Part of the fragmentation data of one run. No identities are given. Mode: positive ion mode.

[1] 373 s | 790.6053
184.074:17 / 369.352:4 / 404.388:1 / 732.552:100

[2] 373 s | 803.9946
184.072:77 / 185.077:8 / 599.504:2 / 621.477:8 / 745.480:7 / 745.557:17 / 746.539:2 / 782.564:87 / 783.572:100 / 784.566:38

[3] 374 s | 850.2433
281.050:9 / 341.015:10 / 355.070:40 / 371.101:28 / 429.088:13 / 445.121:20 / 503.110:6 / 815.196:6 / 815.229:5 / 850.248:100

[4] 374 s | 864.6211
184.074:11 / 806.566:100 / 864.621:13

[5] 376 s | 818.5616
124.999:1 / 184.073:20 / 185.076:4 / 186.076:1 / 496.332:2 / 526.332:1 / 759.573:12 / 760.575:100 / 782.568:10 / 804.552:1

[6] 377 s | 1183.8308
759.561:17 / 780.544:33 / 781.547:15 / 782.563:98 / 783.557:27 / 784.561:32 / 792.578:31 / 804.549:100 / 805.543:25 / 1183.823:45

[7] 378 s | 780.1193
184.073:52 / 185.076:7 / 186.078:1 / 575.500:1 / 597.482:4 / 721.475:6 / 758.567:66 / 759.570:100 / 760.574:51 / 761.575:2

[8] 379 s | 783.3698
86.098:3 / 125.000:8 / 166.063:1 / 184.073:100 / 184.962:1 / 185.076:37 / 496.339:3 / 497.341:3 / 527.331:2 / 781.051:14

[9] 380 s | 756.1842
86.096:2 / 125.000:3 / 184.073:100 / 185.069:6

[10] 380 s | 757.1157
86.100:4 / 125.000:2 / 184.072:100 / 185.072:5 / 185.080:2 / 185.086:3 / 478.334:8 / 478.348:3 / 628.942:5 / 696.460:4

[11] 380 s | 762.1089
86.098:2 / 125.000:4 / 184.073:100 / 185.076:44 / 186.077:33 / 187.080:6 / 759.131:2 / 760.580:2

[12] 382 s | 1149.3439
184.073:9 / 758.567:100 / 759.569:13 / 760.573:2 / 780.546:9 / 781.552:8 / 782.567:52 / 783.571:3 / 1149.339:4

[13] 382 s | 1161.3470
184.072:10 / 758.568:65 / 759.571:12 / 780.547:12 / 781.555:11 / 782.568:100 / 783.572:11 / 804.544:6 / 806.563:8 / 1161.341:9

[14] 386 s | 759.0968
86.098:4 / 125.000:8 / 166.063:1 / 184.073:100 / 185.076:18 / 496.338:3 / 497.342:1 / 502.328:1 / 756.125:4 / 757.130:5

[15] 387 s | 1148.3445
184.073:12 / 597.481:3 / 721.477:6 / 746.566:15 / 758.565:100 / 759.568:13 / 780.547:90 / 781.543:5 / 784.572:3 / 1148.332:33

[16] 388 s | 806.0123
184.074:80 / 185.075:5 / 623.498:14 / 747.484:11 / 747.571:9 / 758.562:5 / 759.573:5 / 784.581:85 / 785.585:100 / 786.592:38

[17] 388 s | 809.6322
86.099:3 / 125.001:5 / 184.074:100 / 185.077:34 / 806.986:12

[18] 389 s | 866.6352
184.074:11 / 808.582:100 / 866.637:15

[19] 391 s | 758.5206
86.098:4 / 125.000:9 / 166.062:2 / 184.073:100 / 184.962:5 / 478.328:2 / 496.338:7 / 502.327:3 / 575.497:3 / 756.132:17

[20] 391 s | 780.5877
146.981:3 / 184.073:63 / 185.077:4 / 575.502:6 / 597.483:25 / 721.476:33 / 758.567:100 / 759.571:85 / 760.573:4 / 778.046:2

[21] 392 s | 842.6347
184.073:12 / 784.581:100 / 842.634:14

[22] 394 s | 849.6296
184.075:19 / 185.073:2 / 789.527:2 / 790.475:3 / 790.553:1 / 790.578:5 / 791.578:100 / 796.580:2 / 800.511:3 / 832.585:2

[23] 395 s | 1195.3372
184.073:11 / 784.581:69 / 785.582:100 / 786.587:68 / 787.590:23 / 788.593:5 / 796.576:6 / 806.577:4 / 808.585:10 / 1195.340:93

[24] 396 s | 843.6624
184.073:11 / 185.076:2 / 784.582:8 / 785.585:100

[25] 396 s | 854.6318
184.073:11 / 796.583:100 / 854.635:19

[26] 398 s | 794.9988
184.072:100 / 185.076:16 / 611.498:11 / 735.489:13 / 736.569:47 / 784.562:11 / 784.591:18 / 785.586:47 / 786.588:41 / 787.593:33

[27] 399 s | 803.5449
184.073:66 / 528.326:16 / 675.447:15 / 744.573:31 / 745.584:100 / 782.569:17 / 784.585:18 / 793.597:14 / 795.560:12 / 796.577:39

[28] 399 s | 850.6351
184.072:12 / 792.586:100 / 850.637:16

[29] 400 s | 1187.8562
184.073:18 / 758.565:15 / 772.581:57 / 773.580:30 / 784.584:100 / 785.583:53 / 806.564:22 / 807.572:17 / 808.582:20 / 1187.844:58

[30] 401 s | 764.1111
146.981:3 / 184.072:14 / 579.533:100 / 581.488:6 / 623.501:10 / 705.484:40 / 734.571:7 / 735.570:4 / 742.575:12 / 756.554:3

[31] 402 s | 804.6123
184.073:100 / 619.562:8 / 621.485:33 / 663.523:5 / 745.473:38 / 745.588:5 / 746.576:68 / 782.570:7 / 784.586:10 / 801.966:4

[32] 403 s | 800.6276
184.073:22 / 185.076:2 / 742.571:100 / 768.580:1 / 772.581:3 / 773.583:2 / 790.561:1

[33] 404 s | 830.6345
184.072:13 / 647.497:2 / 771.490:2 / 772.582:100 / 830.634:20

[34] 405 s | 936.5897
184.073:11 / 742.574:100 / 768.595:2 / 792.587:1 / 936.598:26

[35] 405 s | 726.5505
361.274:53 / 362.277:100 / 363.279:72 / 364.261:39 / 365.265:56 / 366.268:26 / 485.284:9 / 486.290:8 / 585.514:71 / 708.522:9

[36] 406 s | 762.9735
86.097:2 / 125.000:5 / 184.073:100 / 185.076:43 / 186.078:19 / 760.129:6

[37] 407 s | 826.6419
184.073:14 / 768.588:100 / 826.639:17

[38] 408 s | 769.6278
125.000:2 / 184.073:65 / 185.076:13 / 628.536:6 / 760.582:100 / 761.585:97 / 762.589:8 / 767.125:2

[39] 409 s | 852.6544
184.073:12 / 794.604:100 / 852.654:13

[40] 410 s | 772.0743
184.073:100 / 185.076:7 / 577.519:3 / 599.501:7 / 600.502:5 / 723.487:10 / 724.494:7 / 760.582:58 / 761.584:53 / 772.070:10

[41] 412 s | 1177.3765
184.073:11 / 760.581:100 / 761.585:22 / 782.563:19 / 783.568:15 / 784.579:8 / 810.594:14 / 832.583:11 / 834.599:37 / 1177.368:30

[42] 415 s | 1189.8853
184.074:16 / 760.581:49 / 782.568:21 / 786.597:32 / 787.604:16 / 808.581:26 / 810.597:100 / 811.604:30 / 832.580:22 / 1189.871:39

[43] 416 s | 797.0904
184.073:68 / 185.076:11 / 524.369:9 / 607.559:9 / 782.564:9 / 786.596:100 / 787.596:48 / 788.608:65 / 789.606:52 / 790.615:16

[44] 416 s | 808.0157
184.073:44 / 185.076:6 / 625.518:3 / 749.503:4 / 786.598:75 / 787.602:100 / 788.604:41

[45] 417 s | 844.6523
184.073:12 / 786.600:100 / 844.654:15

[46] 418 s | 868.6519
184.074:11 / 810.599:100 / 868.653:15

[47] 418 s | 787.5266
86.098:4 / 125.000:9 / 184.073:100 / 184.850:3 / 184.963:6 / 185.076:36 / 524.369:3 / 525.372:5 / 604.535:3 / 785.074:20

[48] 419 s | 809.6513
184.073:100 / 604.536:4 / 625.516:4 / 626.518:18 / 749.508:5 / 750.509:25 / 773.505:3 / 786.599:18 / 787.604:4 / 791.635:4

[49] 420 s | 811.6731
86.098:3 / 125.000:8 / 184.073:100 / 185.076:42 / 524.370:3 / 525.373:4 / 808.995:18

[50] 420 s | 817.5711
184.073:7 / 502.326:6 / 506.358:9 / 526.325:5 / 675.435:3 / 759.570:12 / 786.594:3 / 810.593:2 / 811.602:7 / 817.574:100

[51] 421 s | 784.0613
86.097:1 / 125.000:2 / 184.073:100 / 185.077:5 / 186.078:1 / 758.559:2 / 760.570:1 / 761.572:2 / 762.587:1 / 782.054:2

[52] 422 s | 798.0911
184.073:60 / 625.514:11 / 626.518:9 / 749.508:16 / 750.508:13 / 768.560:6 / 786.597:100 / 787.599:85 / 788.605:5 / 798.086:17

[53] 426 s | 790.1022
184.073:100 / 185.076:35 / 186.077:25 / 605.552:7 / 649.513:6 / 774.598:15 / 775.604:24 / 776.607:8 / 786.596:23 / 787.606:24

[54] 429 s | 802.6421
184.073:21 / 185.076:1 / 744.588:100 / 774.598:3 / 775.601:3 / 786.604:1 / 802.636:51

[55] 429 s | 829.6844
184.073:25 / 185.076:1 / 463.328:1 / 771.615:28 / 808.589:1 / 809.602:1 / 811.650:1 / 812.607:4 / 813.616:1 / 829.673:100

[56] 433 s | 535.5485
252.268:8 / 253.271:8 / 264.269:75 / 265.272:100 / 270.280:2 / 271.284:2 / 282.280:14 / 283.282:14 / 505.518:6 / 517.518:19

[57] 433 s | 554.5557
253.272:4 / 264.268:26 / 265.273:43 / 266.276:22 / 283.282:6 / 284.285:4 / 506.519:4 / 518.517:10 / 534.525:3 / 536.530:100

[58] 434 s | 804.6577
184.073:14 / 195.035:4 / 253.090:12 / 746.603:100 / 804.654:17

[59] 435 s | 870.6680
184.074:10 / 812.612:100 / 870.667:15

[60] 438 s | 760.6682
86.098:2 / 125.000:3 / 184.073:100 / 185.076:20 / 742.625:6 / 758.196:3

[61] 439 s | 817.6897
184.073:25 / 741.626:1 / 758.521:3 / 759.559:6 / 759.633:100

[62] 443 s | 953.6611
184.073:15 / 627.522:1 / 758.558:2 / 759.563:6 / 759.635:100 / 785.635:2 / 838.607:3 / 838.632:1 / 953.660:19

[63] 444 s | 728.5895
294.315:5 / 307.298:5 / 337.274:100 / 339.288:6 / 390.277:2 / 392.292:55 / 460.280:8 / 466.328:2 / 587.537:32 / 710.547:4

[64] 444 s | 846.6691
184.073:12 / 788.613:100 / 846.662:16

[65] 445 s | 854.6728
184.073:12 / 796.618:100 / 854.669:15

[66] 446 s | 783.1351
184.073:100 / 185.077:7 / 599.547:4 / 642.545:5 / 724.480:4 / 758.561:5 / 760.585:13 / 762.601:13 / 764.621:5 / 765.635:8

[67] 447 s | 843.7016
184.073:19 / 785.578:2 / 785.651:100 / 843.702:16

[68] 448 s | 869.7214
184.073:18 / 810.598:2 / 811.565:1 / 811.663:100

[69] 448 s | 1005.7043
184.073:11 / 810.597:3 / 811.588:9 / 811.665:100 / 1005.694:25

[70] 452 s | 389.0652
116.968:28 / 134.979:4 / 152.989:2 / 195.036:100 / 329.007:1 / 371.054:20 / 389.067:9

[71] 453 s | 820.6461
184.074:18 / 679.565:1 / 761.542:2 / 762.600:100

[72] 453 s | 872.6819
184.074:10 / 814.631:100 / 872.676:25

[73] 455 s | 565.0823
116.969:2 / 195.036:22 / 268.950:2 / 294.998:1 / 310.997:4 / 329.008:12 / 353.041:3 / 371.055:100 / 565.079:10

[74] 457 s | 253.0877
59.063:43 / 88.938:2 / 114.953:2 / 116.969:63 / 134.978:5 / 152.989:2 / 195.036:100 / 253.089:11

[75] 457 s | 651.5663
59.063:38 / 59.084:1 / 534.499:1 / 575.566:3 / 651.567:100

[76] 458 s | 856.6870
184.074:10 / 737.564:1 / 773.526:1 / 796.067:1 / 796.629:5 / 797.603:1 / 797.636:2 / 798.632:100

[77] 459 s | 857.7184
184.074:15 / 195.036:4 / 798.640:1 / 799.662:100 / 857.709:15

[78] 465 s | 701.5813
59.063:20 / 184.075:7 / 429.377:2 / 581.540:2 / 603.566:1 / 685.442:4 / 701.584:100

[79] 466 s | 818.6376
184.073:17 / 185.077:1 / 624.628:2 / 759.517:1 / 759.553:3 / 759.586:1 / 760.581:100 / 799.678:2 / 800.686:1 / 818.626:54

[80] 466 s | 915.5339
59.063:4 / 195.038:9 / 253.089:31 / 719.202:2 / 721.505:100 / 857.468:6 / 857.510:2 / 857.635:2 / 915.541:8

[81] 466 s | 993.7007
184.073:13 / 304.029:1 / 781.671:2 / 797.079:1 / 799.666:100 / 835.671:2 / 933.634:5 / 933.662:1 / 993.693:30

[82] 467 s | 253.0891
59.063:39 / 88.937:2 / 114.954:3 / 116.968:65 / 134.978:5 / 152.989:2 / 195.036:100 / 253.090:11

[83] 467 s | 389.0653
116.968:29 / 134.979:4 / 152.991:2 / 195.036:100 / 329.009:1 / 371.054:21 / 389.063:8

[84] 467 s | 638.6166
337.275:8 / 338.277:15 / 339.284:23 / 340.296:18 / 341.298:15 / 602.523:4 / 603.524:100 / 620.591:2 / 621.538:19 / 638.610:18

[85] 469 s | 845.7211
184.073:20 / 769.657:1 / 787.664:100 / 845.719:13

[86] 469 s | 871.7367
184.074:19 / 795.672:1 / 813.682:100 / 871.737:14

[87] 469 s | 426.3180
86.099:2 / 136.932:2 / 162.947:13 / 222.021:4 / 240.033:3 / 264.267:12 / 411.313:2 / 417.315:21 / 417.813:2 / 426.322:100

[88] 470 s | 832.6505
184.073:13 / 626.591:2 / 649.516:2 / 652.612:1 / 670.637:2 / 691.608:1 / 773.500:2 / 774.636:100 / 803.128:2 / 832.660:48

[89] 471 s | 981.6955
184.074:14 / 787.598:2 / 787.668:100 / 981.696:21

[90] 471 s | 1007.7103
184.073:12 / 813.683:100 / 1007.713:22

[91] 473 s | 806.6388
184.073:27 / 361.273:27 / 387.290:12 / 389.304:6 / 415.319:8 / 420.321:6 / 446.339:19 / 604.601:7 / 665.588:44 / 748.616:100

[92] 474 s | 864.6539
184.074:11 / 665.594:2 / 750.516:1 / 750.595:1 / 806.566:39 / 809.650:1 / 810.656:1 / 833.160:2 / 835.667:3 / 864.645:100

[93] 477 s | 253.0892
59.063:42 / 88.937:2 / 114.952:2 / 116.968:69 / 134.979:5 / 152.989:2 / 195.036:100 / 253.089:11

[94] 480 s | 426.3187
118.921:4 / 162.947:15 / 184.070:2 / 222.019:5 / 240.031:4 / 262.249:5 / 264.261:7 / 417.316:20 / 417.814:3 / 426.318:100

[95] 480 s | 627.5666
59.063:88 / 191.181:4 / 237.078:3 / 247.244:11 / 313.274:74 / 339.291:100 / 466.394:7 / 577.514:90 / 577.534:16 / 592.526:8

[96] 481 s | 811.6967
184.073:44 / 217.018:41 / 264.268:6 / 265.272:4 / 613.604:4 / 617.509:100 / 628.592:5 / 631.620:19 / 752.587:13 / 793.672:46

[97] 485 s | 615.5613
313.274:7 / 314.278:16 / 315.280:17 / 316.283:8 / 340.294:15 / 341.295:20 / 342.299:10 / 580.527:100 / 598.538:7 / 615.564:33

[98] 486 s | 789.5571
116.968:5 / 125.000:1 / 184.074:63 / 185.077:10 / 186.080:3 / 195.036:100 / 771.660:1 / 787.124:1 / 789.552:22

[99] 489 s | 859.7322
184.074:16 / 801.684:100 / 859.734:18

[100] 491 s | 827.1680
124.999:3 / 184.073:82 / 185.075:2 / 612.612:3 / 618.623:4 / 797.115:2 / 797.626:8 / 823.658:2 / 825.647:2 / 827.159:100

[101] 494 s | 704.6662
59.063:11 / 184.074:3 / 185.076:1 / 262.255:1 / 628.599:3 / 646.592:1 / 704.662:100

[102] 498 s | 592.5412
59.064:25 / 60.067:11 / 238.249:7 / 251.252:8 / 251.274:5 / 252.254:5 / 426.313:21 / 534.352:30 / 575.564:8 / 592.541:100

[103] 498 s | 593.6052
59.062:4 / 195.042:12 / 309.327:38 / 310.310:100 / 327.335:46 / 418.325:4 / 427.323:11 / 427.825:3 / 494.403:2 / 535.355:4

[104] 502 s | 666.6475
59.062:11 / 264.266:1 / 311.294:1 / 369.352:8 / 590.586:2 / 608.596:1 / 630.607:3 / 631.559:5 / 648.625:15 / 666.646:100

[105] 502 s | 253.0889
59.063:45 / 88.937:3 / 114.952:2 / 116.969:73 / 134.978:7 / 152.989:2 / 195.037:100 / 253.091:11

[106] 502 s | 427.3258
162.946:16 / 180.956:5 / 222.021:4 / 240.035:3 / 264.265:11 / 308.222:4 / 376.398:3 / 406.338:3 / 418.321:25 / 427.328:100

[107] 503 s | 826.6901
184.073:31 / 614.617:2 / 654.614:14 / 767.584:1 / 768.572:2 / 778.607:29 / 779.605:2 / 797.709:2 / 815.699:100 / 816.710:7

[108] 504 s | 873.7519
184.073:14 / 815.699:100 / 873.750:15

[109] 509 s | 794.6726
184.073:7 / 264.268:11 / 495.395:1 / 602.622:2 / 614.615:7 / 616.639:4 / 632.631:5 / 653.553:2 / 699.266:1 / 794.684:100

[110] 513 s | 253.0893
59.063:45 / 88.937:3 / 114.953:2 / 116.968:73 / 134.979:6 / 152.989:2 / 195.036:100 / 253.089:13

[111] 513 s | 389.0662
116.969:28 / 134.979:4 / 152.989:2 / 195.036:100 / 329.005:2 / 371.054:21 / 389.064:7

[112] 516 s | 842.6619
116.968:3 / 184.073:21 / 185.075:2 / 195.035:59 / 630.621:2 / 630.993:1 / 784.567:3 / 784.592:2 / 824.711:2 / 842.660:100

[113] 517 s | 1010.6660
184.076:24 / 195.036:32 / 282.282:38 / 283.283:27 / 371.055:62 / 389.065:62 / 816.699:100 / 816.729:26 / 993.794:46 / 1010.677:54

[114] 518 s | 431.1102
116.967:15 / 134.978:2 / 152.987:2 / 167.090:1 / 195.036:58 / 237.084:100

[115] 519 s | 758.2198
184.074:7 / 221.084:3 / 281.051:15 / 326.967:2 / 341.019:8 / 355.070:5 / 415.036:6 / 429.091:9 / 503.108:13 / 758.222:100

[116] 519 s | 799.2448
59.062:11 / 184.075:3 / 217.018:31 / 393.038:3 / 411.046:57 / 587.057:6 / 605.075:18 / 760.583:1 / 781.089:2 / 799.251:100

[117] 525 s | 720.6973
59.063:8 / 184.073:2 / 369.350:3 / 579.532:37 / 644.619:1 / 644.646:1 / 660.609:2 / 685.580:1 / 703.578:1 / 720.697:100

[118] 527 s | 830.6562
116.968:6 / 184.073:88 / 185.076:11 / 195.036:100 / 618.000:4 / 771.492:4 / 812.703:5 / 812.731:3

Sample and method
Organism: Homo sapiens
Clinical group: bipolar disorder (type I)
Method: positive mode QTOF
Material: fasted plasma
Study: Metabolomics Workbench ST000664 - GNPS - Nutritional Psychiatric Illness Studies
